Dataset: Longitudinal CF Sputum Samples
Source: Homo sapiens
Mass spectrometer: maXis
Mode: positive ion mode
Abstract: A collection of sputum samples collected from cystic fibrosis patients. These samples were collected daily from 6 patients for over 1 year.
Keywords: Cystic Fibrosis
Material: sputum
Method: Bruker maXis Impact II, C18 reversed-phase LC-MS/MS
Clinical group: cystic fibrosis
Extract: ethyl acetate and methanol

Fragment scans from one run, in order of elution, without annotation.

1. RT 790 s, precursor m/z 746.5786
[184.0731, 100]
[605.5475, 40]
[603.5333, 18]
[606.5513, 15]
[604.5361, 7]
[185.0763, 6]
[744.5854, 5]
[607.5536, 4]
[265.2512, 2]

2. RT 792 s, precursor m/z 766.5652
[184.0731, 100]
[164.0081, 41]
[627.5292, 31]
[766.5675, 22]
[707.4971, 21]
[725.5094, 15]
[709.5095, 15]
[605.5518, 15]
[628.5350, 12]
[120.9654, 9]

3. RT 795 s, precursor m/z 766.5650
[184.0735, 100]
[101.0709, 20]
[164.0072, 16]
[185.0763, 12]
[627.5276, 8]
[707.5015, 6]
[766.5635, 5]
[709.5142, 5]
[146.9820, 5]
[186.0770, 4]

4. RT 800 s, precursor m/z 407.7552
[355.1929, 100]
[337.1768, 43]
[335.1688, 40]
[356.1969, 38]
[184.0753, 34]
[163.0130, 29]
[353.2052, 25]
[251.9771, 22]
[332.2204, 21]
[333.1485, 18]

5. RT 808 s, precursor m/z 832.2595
[203.1020, 100]
[331.1969, 55]
[799.4712, 44]
[832.2496, 39]
[558.3295, 31]
[129.1039, 29]
[671.4095, 28]
[800.4832, 25]
[430.2668, 22]
[456.7830, 19]

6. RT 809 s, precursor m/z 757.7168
[184.0753, 100]
[754.8244, 19]
[613.5506, 19]
[615.5709, 15]
[753.9927, 15]
[339.2852, 15]
[242.1466, 14]
[201.1226, 12]
[708.7817, 12]
[719.7732, 12]

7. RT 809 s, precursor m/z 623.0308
[623.0319, 100]
[540.0052, 66]
[558.0156, 40]
[475.9854, 32]
[455.9863, 21]
[120.0797, 17]
[136.0734, 16]
[127.0850, 16]
[393.9704, 15]
[129.1009, 15]

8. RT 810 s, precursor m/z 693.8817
[693.8840, 100]
[628.5900, 19]
[466.7740, 19]
[629.3315, 19]
[560.6537, 14]
[575.5045, 14]
[569.2716, 13]
[245.1549, 13]
[463.2388, 12]
[670.9502, 12]

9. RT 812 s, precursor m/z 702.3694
[217.1347, 100]
[184.0738, 37]
[339.2909, 31]
[240.1358, 22]
[644.0141, 18]
[572.7070, 17]
[245.1291, 17]
[173.1272, 16]
[261.1266, 16]
[474.9138, 14]

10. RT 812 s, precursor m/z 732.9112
[184.0734, 100]
[732.9002, 31]
[629.3387, 12]
[592.5634, 11]
[544.3301, 10]
[228.9304, 8]
[589.5519, 8]
[197.1306, 8]
[693.9103, 7]
[88.0386, 7]

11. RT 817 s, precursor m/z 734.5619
[184.0713, 100]
[185.0737, 16]
[703.3797, 11]
[157.1071, 10]
[630.3419, 10]
[130.0942, 10]
[175.0894, 10]
[560.8024, 10]
[352.7171, 10]
[722.6538, 10]

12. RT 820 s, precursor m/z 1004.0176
[943.9905, 100]
[944.9948, 27]
[749.5119, 11]
[239.0094, 10]
[983.7671, 9]
[238.1110, 8]
[395.1960, 8]
[922.1145, 8]
[140.0709, 7]
[439.2635, 7]
